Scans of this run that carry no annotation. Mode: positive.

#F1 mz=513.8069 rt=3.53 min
80.0557 : 92
87.0421 : 63
89.0587 : 949
102.0688 : 115
117.0916 : 103
131.0710 : 88
133.0854 : 999
144.0751 : 197
155.0985 : 99
166.0921 : 166
177.1114 : 469
178.1151 : 87
188.1026 : 180
199.1237 : 106
210.1165 : 267
219.1171 : 61
221.1359 : 241
222.1393 : 68
232.1296 : 279
243.1506 : 104
254.1442 : 145
265.1675 : 99
276.1507 : 100
287.1780 : 87
295.6883 : 86
298.1670 : 83
494.3058 : 248
494.8045 : 128
502.8175 : 308
503.3165 : 185
503.8205 : 70
505.2953 : 487
505.7962 : 411
506.2947 : 84
511.3280 : 126
513.8026 : 284

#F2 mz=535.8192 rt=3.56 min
80.0536 : 71
89.0591 : 999
102.0674 : 60
131.0706 : 55
133.0852 : 892
134.0881 : 79
144.0777 : 76
166.0895 : 176
177.1126 : 510
188.1035 : 201
193.0479 : 108
199.1244 : 56
210.1167 : 185
221.1389 : 260
232.1313 : 131
243.1487 : 81
254.1416 : 120
265.1652 : 123
276.1560 : 235
298.6713 : 56
309.1879 : 53
483.2791 : 74
516.3173 : 219
516.8206 : 82
524.8292 : 521
525.3293 : 375
525.8346 : 115
527.3074 : 715
527.8078 : 430
528.3074 : 59
533.3405 : 172
533.8415 : 61
534.2667 : 67
535.8160 : 642

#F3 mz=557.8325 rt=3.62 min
89.0591 : 994
124.0799 : 56
131.0706 : 111
133.0849 : 999
134.0897 : 138
135.0949 : 51
144.0750 : 56
146.0923 : 68
155.0986 : 127
166.0908 : 68
177.1121 : 813
188.1021 : 70
199.1226 : 101
210.1164 : 91
221.1389 : 174
232.1305 : 161
243.1511 : 118
254.1439 : 66
265.1649 : 148
276.1571 : 69
283.1753 : 64
295.6954 : 46
342.1924 : 46
538.3367 : 77
539.3113 : 77
543.3167 : 47
546.8431 : 224
547.3467 : 162
547.8438 : 136
549.3192 : 375
549.8196 : 113
550.3195 : 117
550.8291 : 45
555.3600 : 134
555.8566 : 130
557.8330 : 395

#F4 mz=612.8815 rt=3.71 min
87.0422 : 85
89.0591 : 776
102.0675 : 57
124.0771 : 75
131.0693 : 85
133.0849 : 999
144.0750 : 60
146.0925 : 47
155.0993 : 44
166.0891 : 125
175.0975 : 65
177.1108 : 581
178.1136 : 46
188.1017 : 57
199.1252 : 114
210.1169 : 165
219.1229 : 54
221.1397 : 332
222.1436 : 60
232.1300 : 143
243.1502 : 140
254.1438 : 84
265.1638 : 143
276.1560 : 88
283.1812 : 70
287.1760 : 57
327.1964 : 44
353.2133 : 45
361.7325 : 47
397.2459 : 42
604.3716 : 174
604.8756 : 54
609.3539 : 79
611.3316 : 197
612.8823 : 330

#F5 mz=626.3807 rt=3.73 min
87.0450 : 125
89.0593 : 610
102.0694 : 81
103.0361 : 68
117.0924 : 62
124.0825 : 56
131.0686 : 100
133.0851 : 999
134.0871 : 42
142.0892 : 39
155.1007 : 129
161.1198 : 56
164.1048 : 42
177.1115 : 524
199.1248 : 237
210.1145 : 42
212.1294 : 56
221.1384 : 437
222.1427 : 62
243.1500 : 203
254.1409 : 39
265.1637 : 138
276.1551 : 61
287.1761 : 51
353.2140 : 84
559.0200 : 39
615.8591 : 55
616.3694 : 46
619.8815 : 50
622.0344 : 72
623.0335 : 625
623.3296 : 100
623.8738 : 220
624.0383 : 156
624.3716 : 270
624.8798 : 98

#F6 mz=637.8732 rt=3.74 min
80.0540 : 111
87.0426 : 114
89.0594 : 864
90.0634 : 77
124.0779 : 120
131.0684 : 83
133.0866 : 999
144.0746 : 135
155.1015 : 85
161.1158 : 119
166.0902 : 162
175.0918 : 54
177.1130 : 580
178.1153 : 89
188.1001 : 104
221.1400 : 503
230.1529 : 69
232.1314 : 123
252.1609 : 99
254.1423 : 94
265.1657 : 64
266.1678 : 65
276.1518 : 61
283.1768 : 98
298.1614 : 98
317.7050 : 62
353.2234 : 89
358.1855 : 62
393.7176 : 56
622.2692 : 66
626.3784 : 82
634.8893 : 107
635.3075 : 54
635.3986 : 117
635.8988 : 70
637.8641 : 148

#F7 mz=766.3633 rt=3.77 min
89.0581 : 74
124.0760 : 127
133.0859 : 42
168.0990 : 58
170.0884 : 36
180.1021 : 999
181.1059 : 104
186.0908 : 37
215.1340 : 47
219.1269 : 70
230.1479 : 39
245.0957 : 29
247.0640 : 48
266.0805 : 33
291.1458 : 39
303.1680 : 435
304.1671 : 53
305.1212 : 31
325.1280 : 31
339.1163 : 389
340.1143 : 51
375.2332 : 31
433.2078 : 37
464.1994 : 113
465.2029 : 62
521.2440 : 36
593.3381 : 31
607.0050 : 35
674.8680 : 30
704.6457 : 43
735.0719 : 32
751.9510 : 32
759.8942 : 34
759.9790 : 134
762.4540 : 43
766.3671 : 451

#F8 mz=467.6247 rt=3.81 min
80.0543 : 178
89.0592 : 957
90.0646 : 52
97.0617 : 58
102.0684 : 171
107.0680 : 64
117.0898 : 132
124.0816 : 267
131.0693 : 77
133.0862 : 999
134.0858 : 65
144.0772 : 90
145.0994 : 49
146.0926 : 84
155.1003 : 118
166.0904 : 190
177.1106 : 559
183.1198 : 57
188.1025 : 166
196.1258 : 54
199.1215 : 101
210.1217 : 70
215.1276 : 714
221.1384 : 195
243.1548 : 49
259.1555 : 82
303.1783 : 50
327.2044 : 52
411.2822 : 97
429.2997 : 65
431.3167 : 49
435.2617 : 135
447.3095 : 202
453.2704 : 116
454.2661 : 50
465.3058 : 105

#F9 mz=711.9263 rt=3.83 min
87.0458 : 197
89.0589 : 999
90.0626 : 178
102.0668 : 139
117.0879 : 127
133.0848 : 858
155.1007 : 166
166.0918 : 262
177.1120 : 459
199.1280 : 209
209.1416 : 89
210.1098 : 86
221.1413 : 163
243.1467 : 190
262.1317 : 96
265.1646 : 103
275.1497 : 96
289.0777 : 98
292.1597 : 91
309.1899 : 166
432.2868 : 91
483.2187 : 101
498.1860 : 108
605.9537 : 120
632.2925 : 113
659.3994 : 103
700.9248 : 264
701.4293 : 183
701.9562 : 125
703.9218 : 142
704.4097 : 118
709.4408 : 466
709.9478 : 161
711.9261 : 615

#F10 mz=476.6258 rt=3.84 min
80.0540 : 319
87.0420 : 101
89.0587 : 788
90.0612 : 109
102.0676 : 322
111.0741 : 64
115.0758 : 83
120.0779 : 57
124.0813 : 413
131.0692 : 48
133.0855 : 999
134.0901 : 54
135.0858 : 62
142.0906 : 160
146.0938 : 159
155.0979 : 198
164.1024 : 67
168.1080 : 87
177.1124 : 859
190.1214 : 133
199.1268 : 349
213.1205 : 45
219.1176 : 74
221.1378 : 148
230.1399 : 59
232.1294 : 44
265.1642 : 95
287.1528 : 48
353.2219 : 68
407.2597 : 48
415.2514 : 58
443.2824 : 44
459.2780 : 62
474.1697 : 62
474.2214 : 53
474.3237 : 55

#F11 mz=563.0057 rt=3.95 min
80.0561 : 108
89.0594 : 825
117.0889 : 100
124.0808 : 197
133.0839 : 999
134.0904 : 148
144.0781 : 228
146.0942 : 222
155.0969 : 133
157.0825 : 96
166.0933 : 114
168.1067 : 96
175.0954 : 100
177.1119 : 693
178.1142 : 144
188.1022 : 247
191.7677 : 128
199.1227 : 277
210.1190 : 142
212.1332 : 116
217.1316 : 101
219.1161 : 94
221.1346 : 311
232.1271 : 356
265.1620 : 165
276.1571 : 171
296.1647 : 153
298.1678 : 100
302.1897 : 112
322.1984 : 98
543.3100 : 121
545.3139 : 107
560.3154 : 107
560.3792 : 123
561.3076 : 260
561.3831 : 96

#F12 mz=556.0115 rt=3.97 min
80.0529 : 202
87.0445 : 114
89.0582 : 951
90.0600 : 84
102.0692 : 109
124.0803 : 193
133.0675 : 149
133.0865 : 999
146.0881 : 86
147.0598 : 86
147.1117 : 99
166.0907 : 223
169.1081 : 82
175.0942 : 126
177.1104 : 475
188.1035 : 111
193.0691 : 82
199.1266 : 311
207.1463 : 84
215.1300 : 368
219.1185 : 116
221.1387 : 280
229.1435 : 88
232.1331 : 133
239.1571 : 114
265.1596 : 217
332.1161 : 97
353.2179 : 99
360.1896 : 92
455.3121 : 103
537.2953 : 93
538.2556 : 86
549.7778 : 88
553.3433 : 90
554.2896 : 177
554.3500 : 393

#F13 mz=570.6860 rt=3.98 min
80.0532 : 146
87.0415 : 270
89.0594 : 898
101.0631 : 101
102.0665 : 314
123.0790 : 86
131.0690 : 163
133.0844 : 999
143.0746 : 98
144.0766 : 109
155.0980 : 364
175.0941 : 190
177.1127 : 422
188.1023 : 376
197.1326 : 141
199.1308 : 120
210.1151 : 158
212.1335 : 90
215.1291 : 205
221.1382 : 349
232.1242 : 92
243.1550 : 220
265.1698 : 101
266.1694 : 120
283.1480 : 105
325.2034 : 100
369.2436 : 169
424.2216 : 122
429.2269 : 130
503.2645 : 94
552.4042 : 88
554.3394 : 92
564.0046 : 165
567.3245 : 88
568.3311 : 96
568.6854 : 109

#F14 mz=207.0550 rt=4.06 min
117.0685 : 46
119.0824 : 54
125.0367 : 62
141.0650 : 50
153.0443 : 56
161.0935 : 35
165.1186 : 48
169.0196 : 89
170.0607 : 72
179.0615 : 999
180.0600 : 112
197.0717 : 120
205.0419 : 77
207.0524 : 757

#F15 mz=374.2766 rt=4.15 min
95.0852 : 21
105.0704 : 18
119.0851 : 35
121.1001 : 46
131.0845 : 35
133.1014 : 24
145.0999 : 31
147.1165 : 29
157.1031 : 19
159.1167 : 53
160.1223 : 17
161.1302 : 40
171.1206 : 17
183.1162 : 15
185.1313 : 21
187.1476 : 17
193.1215 : 20
199.1458 : 68
201.1616 : 27
213.1638 : 68
227.1806 : 27
239.1672 : 17
241.1916 : 17
245.1557 : 19
247.1665 : 22
249.1839 : 18
261.1838 : 73
301.2179 : 19
303.2294 : 15
337.2609 : 25
338.2596 : 15
355.2626 : 999
356.2643 : 279
357.2701 : 35
372.2589 : 17
374.2780 : 251

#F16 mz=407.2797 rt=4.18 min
145.1007 : 84
147.1146 : 59
157.0990 : 59
159.1168 : 50
161.1321 : 54
171.1177 : 58
183.1162 : 58
185.1331 : 64
187.1470 : 61
197.1326 : 68
199.1469 : 124
209.1367 : 46
211.1484 : 69
213.1625 : 86
214.1658 : 45
227.1420 : 48
231.1702 : 58
243.1349 : 48
307.2410 : 91
323.2353 : 46
325.2536 : 265
335.2352 : 114
351.2321 : 118
353.2473 : 466
354.2507 : 130
355.2530 : 43
369.2453 : 102
370.2445 : 65
371.2566 : 999
372.2615 : 272
387.2542 : 136
388.2587 : 58
389.2689 : 926
390.2703 : 234
405.2578 : 51
407.2803 : 559

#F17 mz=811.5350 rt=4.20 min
147.1136 : 11
173.1335 : 15
183.1216 : 15
185.1338 : 18
195.1145 : 23
197.1337 : 28
211.1473 : 14
223.1484 : 21
229.1591 : 13
243.1407 : 27
269.1519 : 15
305.2267 : 98
306.2271 : 21
309.1832 : 17
323.2367 : 159
324.2393 : 45
333.2228 : 46
334.2220 : 14
335.2359 : 15
341.2462 : 13
351.2317 : 356
352.2354 : 97
353.2460 : 54
354.2539 : 12
369.2434 : 346
370.2462 : 87
371.2569 : 103
372.2643 : 24
387.2535 : 532
388.2558 : 116
389.2671 : 74
390.2756 : 14
405.2638 : 999
406.2667 : 252
407.2770 : 103
408.2752 : 27

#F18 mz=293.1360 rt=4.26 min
81.0682 : 57
85.0288 : 61
86.0940 : 39
95.0832 : 79
133.0627 : 57
135.0756 : 54
135.1103 : 57
151.1156 : 111
157.0968 : 61
165.0907 : 45
169.1172 : 57
185.0898 : 79
191.0719 : 45
192.0564 : 68
209.1016 : 125
211.1241 : 77
212.1271 : 48
224.1677 : 66
233.1113 : 75
240.1390 : 59
249.1198 : 59
252.1161 : 77
260.0451 : 52
264.8382 : 54
268.7087 : 41
270.1458 : 79
272.1402 : 66
275.2041 : 52
282.1400 : 106
293.1372 : 999

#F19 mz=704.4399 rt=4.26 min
133.0835 : 162
143.1104 : 108
159.1190 : 95
177.1100 : 231
203.1272 : 86
207.1333 : 136
229.1441 : 939
230.1463 : 124
232.1292 : 127
238.2023 : 108
259.1262 : 111
263.2122 : 89
273.1641 : 95
297.9779 : 95
303.2203 : 89
305.1801 : 127
315.2303 : 95
317.1950 : 168
347.1774 : 108
349.2060 : 120
431.2789 : 117
455.0405 : 124
455.7519 : 130
458.2018 : 101
459.2190 : 127
493.2912 : 95
509.2044 : 86
519.1449 : 89
584.2970 : 111
591.3773 : 95
666.1655 : 114
688.4069 : 193
700.5044 : 101
701.4331 : 190
702.2967 : 105
704.4404 : 999

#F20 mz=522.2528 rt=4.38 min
118.0800 : 83
121.1023 : 141
164.0713 : 77
169.1136 : 87
170.0772 : 89
179.0708 : 109
195.1151 : 234
195.9663 : 85
205.1180 : 92
221.1300 : 77
257.1901 : 111
265.1630 : 153
274.1311 : 85
321.1910 : 79
335.2353 : 94
346.2503 : 77
353.2461 : 98
383.3294 : 81
386.1800 : 104
398.2064 : 473
399.2117 : 170
422.2792 : 104
423.2649 : 83
424.2346 : 87
443.2583 : 100
471.3083 : 87
502.3603 : 94
504.2451 : 317
505.2551 : 115
505.8323 : 136
506.2531 : 100
514.8252 : 92
519.3259 : 81
520.2961 : 117
520.3369 : 173
522.2534 : 999

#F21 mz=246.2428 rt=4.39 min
88.0778 : 10
103.0927 : 18
106.0793 : 11
107.0865 : 15
124.0846 : 24
125.0953 : 11
125.1505 : 15
143.0836 : 16
148.0751 : 15
162.0574 : 18
171.0536 : 18
175.0627 : 14
180.0866 : 23
186.0891 : 21
200.1759 : 17
226.2126 : 14
227.2220 : 10
228.2310 : 51
229.2442 : 19
232.0914 : 13
238.1440 : 14
246.2435 : 999

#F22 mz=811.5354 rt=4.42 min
183.1175 : 32
199.1479 : 36
209.1337 : 48
227.1431 : 72
243.1378 : 57
245.1525 : 107
253.1582 : 44
271.1692 : 154
275.1780 : 31
285.1855 : 45
297.1836 : 50
311.2014 : 41
317.2260 : 66
323.2372 : 41
333.2201 : 60
335.2374 : 297
336.2401 : 69
351.2320 : 201
352.2359 : 43
353.2478 : 999
354.2512 : 218
355.2573 : 38
369.2420 : 526
370.2453 : 155
371.2575 : 483
372.2603 : 108
387.2533 : 398
388.2560 : 108
389.2680 : 659
390.2713 : 164
391.2751 : 29
405.2631 : 234
406.2667 : 70
407.2786 : 93
809.5220 : 78
811.5349 : 133

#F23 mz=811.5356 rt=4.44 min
197.1323 : 59
199.1485 : 46
209.1324 : 44
211.1476 : 31
213.1640 : 42
227.1434 : 43
229.1582 : 53
243.1378 : 261
244.1410 : 41
245.1530 : 55
271.1687 : 41
305.2266 : 50
307.2419 : 90
323.2372 : 132
324.2394 : 29
333.2206 : 67
335.2374 : 112
336.2382 : 31
351.2316 : 266
352.2357 : 71
353.2473 : 554
354.2514 : 140
369.2424 : 792
370.2462 : 209
371.2575 : 247
372.2601 : 57
387.2533 : 552
388.2568 : 142
389.2684 : 363
390.2725 : 74
405.2637 : 999
406.2669 : 274
407.2789 : 633
408.2825 : 161
809.5191 : 31
811.5347 : 65

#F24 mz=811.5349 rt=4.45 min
197.1326 : 63
199.1477 : 54
209.1310 : 35
213.1636 : 46
227.1424 : 35
229.1592 : 43
243.1375 : 270
244.1414 : 55
245.1528 : 46
271.1687 : 35
305.2262 : 51
307.2419 : 116
308.2463 : 33
323.2365 : 113
325.2520 : 35
333.2208 : 64
335.2366 : 107
336.2403 : 32
351.2319 : 256
352.2352 : 69
353.2473 : 599
354.2511 : 143
369.2422 : 715
370.2451 : 189
371.2570 : 266
372.2603 : 60
387.2525 : 517
388.2556 : 128
389.2679 : 368
390.2715 : 80
405.2634 : 999
406.2661 : 256
407.2784 : 898
408.2818 : 242
409.2847 : 32
811.5336 : 32

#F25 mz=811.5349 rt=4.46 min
197.1311 : 53
199.1479 : 45
209.1283 : 32
211.1473 : 28
213.1636 : 43
223.1475 : 26
227.1422 : 32
229.1593 : 43
243.1375 : 254
244.1407 : 55
245.1512 : 48
271.1696 : 36
305.2275 : 32
307.2419 : 157
323.2366 : 117
325.2530 : 38
333.2217 : 44
335.2377 : 107
336.2389 : 35
351.2319 : 186
352.2357 : 54
353.2473 : 658
354.2505 : 166
369.2426 : 694
370.2462 : 187
371.2573 : 296
372.2620 : 76
387.2530 : 477
388.2567 : 126
389.2680 : 410
390.2714 : 96
405.2639 : 999
406.2674 : 278
407.2787 : 999
408.2816 : 251
409.2867 : 41

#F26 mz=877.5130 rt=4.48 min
199.1459 : 31
227.1432 : 31
229.1590 : 24
243.1378 : 118
244.1427 : 42
245.1530 : 47
257.1560 : 36
271.1713 : 28
305.2278 : 48
307.2425 : 35
323.2350 : 67
325.2499 : 29
333.2213 : 30
335.2374 : 38
351.2304 : 189
352.2318 : 41
353.2490 : 334
354.2498 : 65
357.2799 : 67
358.2866 : 25
369.2427 : 500
370.2489 : 155
371.2583 : 154
372.2554 : 51
387.2543 : 406
388.2560 : 97
389.2665 : 209
390.2784 : 70
405.2644 : 999
406.2661 : 247
407.2785 : 522
408.2822 : 86
429.2548 : 26
471.3043 : 45
779.5550 : 35
781.5663 : 27

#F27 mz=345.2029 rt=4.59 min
79.0522 : 103
83.0846 : 96
86.1013 : 103
95.0830 : 103
97.0555 : 96
99.0772 : 76
123.1167 : 96
133.0914 : 146
135.1157 : 63
144.0767 : 66
153.0899 : 103
154.0876 : 76
161.0961 : 100
172.1703 : 166
173.0916 : 76
179.1107 : 93
202.1714 : 103
223.1636 : 73
225.0805 : 66
228.0909 : 66
240.2276 : 73
245.1924 : 103
251.1803 : 93
257.0189 : 86
265.1736 : 129
281.2172 : 96
291.1873 : 76
292.1430 : 96
297.1712 : 76
298.2355 : 106
313.1422 : 86
325.1463 : 123
327.1761 : 123
329.1668 : 66
343.2047 : 136
345.2060 : 999

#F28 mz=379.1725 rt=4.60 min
89.0583 : 76
109.0686 : 31
117.0890 : 39
122.0977 : 34
128.1057 : 35
134.0912 : 31
137.0568 : 34
143.0819 : 31
150.1272 : 32
160.1106 : 34
161.1233 : 36
169.0904 : 32
171.1194 : 37
177.1288 : 45
187.1128 : 40
187.1466 : 45
188.0761 : 39
206.1909 : 31
207.0421 : 35
239.1139 : 35
239.1651 : 44
241.1511 : 56
241.1790 : 42
259.1211 : 42
262.1541 : 36
271.2034 : 32
303.1929 : 34
306.2476 : 35
308.2324 : 37
319.1523 : 81
320.1553 : 45
321.1711 : 55
330.6544 : 35
341.6685 : 46
373.3624 : 34
379.1753 : 999

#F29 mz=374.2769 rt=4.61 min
81.0701 : 41
85.0616 : 45
117.0677 : 42
121.0970 : 42
123.0777 : 42
123.1146 : 39
133.1024 : 60
135.1210 : 52
145.0998 : 84
147.1149 : 153
149.1354 : 61
159.1164 : 183
161.1308 : 69
173.1300 : 37
177.1276 : 118
181.1254 : 86
183.1145 : 67
187.1486 : 97
193.1214 : 47
199.1480 : 69
207.1396 : 60
214.1718 : 52
229.1626 : 49
233.1500 : 38
239.1797 : 47
242.1987 : 51
254.2040 : 58
255.2114 : 60
297.1713 : 113
319.2414 : 37
337.2512 : 118
343.2600 : 61
355.1858 : 38
355.2632 : 999
356.2658 : 256
374.2754 : 162

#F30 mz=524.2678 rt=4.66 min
120.0785 : 285
121.1013 : 215
124.0825 : 143
133.0967 : 168
135.1185 : 140
145.1021 : 137
165.0906 : 171
166.0855 : 165
171.1399 : 165
187.1520 : 185
199.1503 : 154
227.1370 : 160
233.1583 : 140
245.0464 : 131
265.1776 : 151
301.2217 : 126
310.1881 : 134
401.2883 : 134
424.3030 : 140
424.3490 : 258
426.2375 : 143
442.3498 : 145
463.3211 : 171
472.3263 : 174
488.2477 : 230
490.2964 : 174
490.3337 : 204
504.3469 : 263
505.3540 : 137
506.2570 : 383
508.3438 : 367
509.3479 : 171
521.3758 : 151
522.2644 : 143
522.3464 : 134
524.2707 : 999

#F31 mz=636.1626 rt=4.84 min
80.0541 : 36
121.1013 : 35
127.0732 : 42
133.0840 : 64
177.1056 : 33
208.1406 : 43
257.8267 : 41
265.1573 : 36
299.1749 : 68
321.2463 : 35
326.1637 : 42
357.0570 : 33
389.2497 : 46
433.1137 : 37
455.0838 : 55
461.3842 : 33
493.1108 : 41
518.1445 : 105
519.1348 : 33
520.1337 : 45
521.7156 : 35
534.1396 : 45
541.3901 : 36
548.1163 : 38
552.3419 : 36
561.1339 : 34
562.1163 : 62
569.2756 : 33
577.1513 : 86
578.1559 : 42
579.1592 : 57
622.1374 : 34
623.1443 : 37
633.3812 : 256
634.3925 : 122
636.1644 : 999

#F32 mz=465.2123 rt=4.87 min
81.0673 : 102
83.0804 : 82
99.0785 : 95
119.0844 : 119
144.0883 : 133
147.0785 : 75
147.1148 : 112
159.1155 : 114
169.1189 : 133
173.1319 : 104
175.1492 : 109
184.1163 : 85
185.1305 : 158
203.1470 : 131
205.1668 : 80
207.0872 : 75
219.0731 : 80
259.1715 : 112
265.1869 : 104
267.2052 : 99
274.1391 : 78
285.1398 : 95
336.1835 : 97
350.2128 : 90
351.2481 : 97
366.3346 : 78
385.2252 : 172
405.1875 : 124
407.2064 : 114
416.1706 : 92
449.3348 : 116
462.2405 : 92
462.2744 : 223
463.2664 : 131
463.3279 : 102
465.2066 : 999

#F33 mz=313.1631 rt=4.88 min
91.0528 : 76
109.0674 : 62
116.0666 : 65
133.0987 : 109
146.0782 : 97
149.0940 : 60
151.1067 : 44
152.1200 : 65
158.1174 : 58
163.1121 : 44
172.1091 : 51
178.0792 : 83
209.0651 : 65
221.1548 : 46
246.0963 : 46
246.8514 : 53
247.2352 : 76
254.1311 : 69
258.0345 : 67
269.1363 : 72
273.1361 : 46
275.2054 : 102
281.0826 : 55
295.1884 : 106
296.2684 : 53
311.1744 : 46
313.1603 : 999

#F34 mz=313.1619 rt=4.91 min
101.0399 : 67
119.0861 : 70
123.0819 : 57
135.0435 : 50
153.0552 : 97
157.1615 : 67
169.0867 : 55
181.0635 : 50
209.1121 : 117
212.1682 : 60
223.1688 : 95
237.1149 : 169
242.1659 : 57
255.1257 : 105
255.1604 : 57
261.1378 : 40
268.9313 : 57
273.1469 : 40
278.2417 : 52
293.2164 : 57
295.2074 : 72
311.1693 : 182
311.2742 : 47
313.1613 : 999

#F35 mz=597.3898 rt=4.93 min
120.0822 : 69
124.0748 : 124
133.0844 : 69
138.0905 : 145
193.1318 : 61
194.1193 : 170
195.1343 : 62
212.1336 : 60
251.0493 : 100
404.2875 : 67
420.2940 : 61
436.2856 : 133
438.3011 : 178
452.2783 : 203
454.2947 : 201
455.2971 : 101
456.2941 : 104
460.3034 : 89
470.2912 : 154
471.2969 : 78
472.3109 : 229
473.3082 : 61
474.3240 : 297
475.3215 : 153
517.3120 : 65
558.3465 : 78
561.3677 : 107
562.3582 : 74
577.3605 : 103
579.3810 : 303
580.3806 : 85
594.2723 : 76
595.2192 : 62
595.2793 : 82
595.3657 : 321
597.3915 : 999

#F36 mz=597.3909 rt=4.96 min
121.0982 : 52
124.0762 : 136
159.0911 : 81
176.1039 : 61
188.0682 : 79
194.1137 : 64
205.0972 : 116
215.1742 : 64
245.1540 : 81
251.0524 : 67
297.1843 : 57
299.2047 : 69
337.2533 : 73
353.2382 : 69
394.3178 : 67
420.2929 : 67
436.2906 : 75
437.2869 : 65
438.3047 : 168
439.3027 : 90
454.2975 : 321
455.2997 : 108
456.3068 : 339
457.3167 : 81
472.3024 : 111
474.3204 : 371
475.3244 : 204
476.3259 : 60
510.3200 : 71
541.3503 : 97
559.3624 : 80
561.3591 : 61
577.3732 : 136
579.3843 : 187
595.3708 : 168
597.3878 : 999

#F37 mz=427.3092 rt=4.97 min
89.0597 : 14
133.0865 : 21
171.1378 : 999
172.1412 : 122
177.1127 : 12
283.1771 : 13
409.2797 : 159
410.2803 : 40
427.3065 : 25

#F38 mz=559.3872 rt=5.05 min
89.0595 : 43
127.1104 : 10
133.0853 : 40
166.0860 : 13
171.1378 : 999
172.1414 : 107
177.1122 : 25
215.1633 : 13
221.1370 : 10
303.2162 : 12
502.3323 : 23
503.3316 : 10
541.3592 : 221
542.3625 : 72
543.3633 : 15
559.3890 : 117

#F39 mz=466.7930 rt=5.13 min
89.0587 : 119
102.0697 : 39
129.0642 : 44
133.0828 : 94
133.1007 : 30
162.0710 : 30
163.0823 : 30
166.0929 : 31
171.0601 : 39
171.0793 : 37
171.1369 : 999
172.1408 : 122
175.1190 : 38
177.0898 : 37
177.1111 : 48
191.1015 : 38
200.1556 : 33
201.1611 : 47
210.1175 : 69
211.1297 : 31
221.1352 : 62
231.1729 : 42
237.1674 : 45
281.2317 : 30
283.1707 : 34
285.1936 : 59
304.2176 : 38
347.1811 : 117
373.1396 : 37
383.2987 : 33
395.2210 : 39
407.2109 : 73
413.3432 : 31
414.1531 : 37
429.3397 : 48
459.7374 : 32

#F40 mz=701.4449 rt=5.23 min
147.1152 : 21
159.1170 : 30
163.1130 : 19
173.1357 : 18
175.1137 : 20
181.1225 : 30
191.1445 : 19
195.1337 : 26
199.1455 : 22
211.1484 : 22
213.1622 : 21
215.1445 : 17
225.1590 : 17
229.1580 : 32
237.1610 : 21
239.1439 : 19
239.1773 : 17
243.1738 : 19
259.1644 : 23
301.2146 : 17
317.2248 : 26
325.2476 : 21
335.2339 : 131
336.2418 : 32
353.2469 : 368
354.2497 : 69
355.2665 : 20
371.2569 : 203
372.2595 : 60
389.2686 : 999
390.2709 : 226
391.2791 : 24
406.2978 : 53
407.2782 : 75
411.2505 : 35
412.2547 : 16

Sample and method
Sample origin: Homo sapiens
Instrument: maXis impact HD
Preparation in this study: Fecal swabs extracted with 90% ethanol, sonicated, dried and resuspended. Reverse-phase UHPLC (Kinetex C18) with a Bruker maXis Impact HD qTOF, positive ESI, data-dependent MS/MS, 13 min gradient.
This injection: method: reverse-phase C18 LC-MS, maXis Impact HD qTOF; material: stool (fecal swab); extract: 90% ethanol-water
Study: American Gut Phase 1 - Metabolomics
Tags: human, stool, fecal, metabolome
